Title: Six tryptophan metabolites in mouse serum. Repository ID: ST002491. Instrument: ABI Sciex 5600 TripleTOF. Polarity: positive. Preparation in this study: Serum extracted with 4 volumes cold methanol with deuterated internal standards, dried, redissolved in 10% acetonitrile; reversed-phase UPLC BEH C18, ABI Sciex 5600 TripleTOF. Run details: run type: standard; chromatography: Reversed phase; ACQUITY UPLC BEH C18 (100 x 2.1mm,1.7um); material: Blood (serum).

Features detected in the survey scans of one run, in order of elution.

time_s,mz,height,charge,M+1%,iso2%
189,160.9629,8.0e1,-,-,-
189,336.1260,7.4e1,-,-,-
189,143.0817,4.9e1,-,-,-
189,193.9168,4.0e1,-,-,-
189,53.9386,2.7e1,-,-,-
192,307.8623,5.5e1,-,-,-
192,179.1072,5.1e1,-,-,-
192,117.9590,4.7e1,-,-,-
192,199.0951,4.5e1,-,-,-
192,245.8927,4.1e1,-,-,-
192,144.0646,3.3e1,-,-,-
192,153.1264,2.7e1,-,-,-
194,241.8842,5.9e1,-,-,-
194,234.9450,5.4e1,-,-,-
194,174.9523,3.2e1,-,-,-
197,217.1043,6.4e2,1,12,-
197,240.1813,1.0e2,-,-,-
197,297.1053,6.7e1,-,-,-
197,219.1762,5.3e1,-,-,-
197,195.1008,4.3e1,-,-,-
197,223.0631,4.1e1,-,-,-
197,150.9306,3.5e1,-,-,-
197,301.0779,3.3e1,-,-,-
197,139.9844,3.0e1,-,-,-
200,285.8805,1.2e2,-,-,-
200,332.0956,1.0e2,-,-,-
200,400.1679,8.9e1,-,-,-
200,310.2068,6.3e1,-,-,-
200,298.2401,6.1e1,-,-,-
200,249.1088,5.0e1,-,-,-
200,271.2648,5.0e1,-,-,-
200,225.9157,3.8e1,-,-,-
202,183.0732,6.3e1,-,-,-
205,255.0585,5.0e2,1,13,-
205,131.9675,1.0e2,-,-,-
205,294.8608,9.4e1,-,-,-
205,215.1263,5.5e1,-,-,-
205,178.1226,5.4e1,-,-,-
205,141.9358,4.2e1,-,-,-
205,110.0596,4.0e1,-,-,-
205,241.2512,4.0e1,-,-,-
205,372.1342,3.8e1,-,-,-
205,153.0557,3.2e1,-,-,-
207,355.1090,7.5e1,-,-,-
207,69.0105,5.9e1,-,-,-
210,235.1690,8.1e1,-,-,-
210,332.2788,7.3e1,-,-,-
210,213.1101,7.2e1,-,-,-
210,351.1016,6.8e1,-,-,-
210,131.1181,6.4e1,-,-,-
210,226.9524,6.3e1,-,-,-
210,127.0383,5.9e1,-,-,-
210,83.4957,4.1e1,-,-,-
210,95.9729,4.1e1,-,-,-
210,146.9366,4.0e1,-,-,-
212,520.1379,4.9e1,-,-,-
212,89.5066,4.5e1,-,-,-
212,234.0993,4.3e1,-,-,-
212,83.0598,2.3e1,-,-,-
215,206.1009,2.3e2,-,-,-
215,336.1282,9.4e1,-,-,-
215,336.8660,8.1e1,-,-,-
215,310.1101,7.7e1,-,-,-
215,313.9065,7.4e1,-,-,-
215,140.9936,6.7e1,-,-,-
215,59.0490,5.9e1,-,-,-
215,177.0547,5.8e1,-,-,-
215,536.1646,5.1e1,-,-,-
215,107.9487,4.9e1,-,-,-
215,90.4890,4.3e1,-,-,-
215,180.0642,4.1e1,-,-,-
215,285.8460,3.7e1,-,-,-
215,139.0752,3.6e1,-,-,-
215,87.9430,2.9e1,-,-,-
215,76.4860,2.6e1,-,-,-
215,186.9796,2.5e1,-,-,-
218,253.9100,4.4e1,-,-,-
220,279.1598,8.4e1,-,-,-
220,285.8832,4.4e1,-,-,-
220,70.9908,2.8e1,-,-,-
220,191.1049,2.6e1,-,-,-
223,55.0079,1.9e2,-,-,-
223,307.8646,5.8e1,-,-,-
223,285.2796,4.5e1,-,-,-
223,88.0750,3.1e1,-,-,-
225,204.0972,6.1e1,-,-,-
225,295.8549,4.3e1,-,-,-
225,233.0763,4.0e1,-,-,-
225,273.8885,3.2e1,-,-,-
228,284.8341,5.1e1,-,-,-
228,130.9334,4.1e1,-,-,-
228,125.9638,4.1e1,-,-,-
228,120.9678,4.0e1,-,-,-
231,341.0941,8.6e1,-,-,-
231,273.1653,7.1e1,-,-,-
231,286.9207,4.9e1,-,-,-
233,261.1304,6.2e2,-,-,-
233,183.0751,5.2e1,-,-,-
233,416.3726,4.9e1,-,-,-
236,239.1477,2.0e2,-,-,-
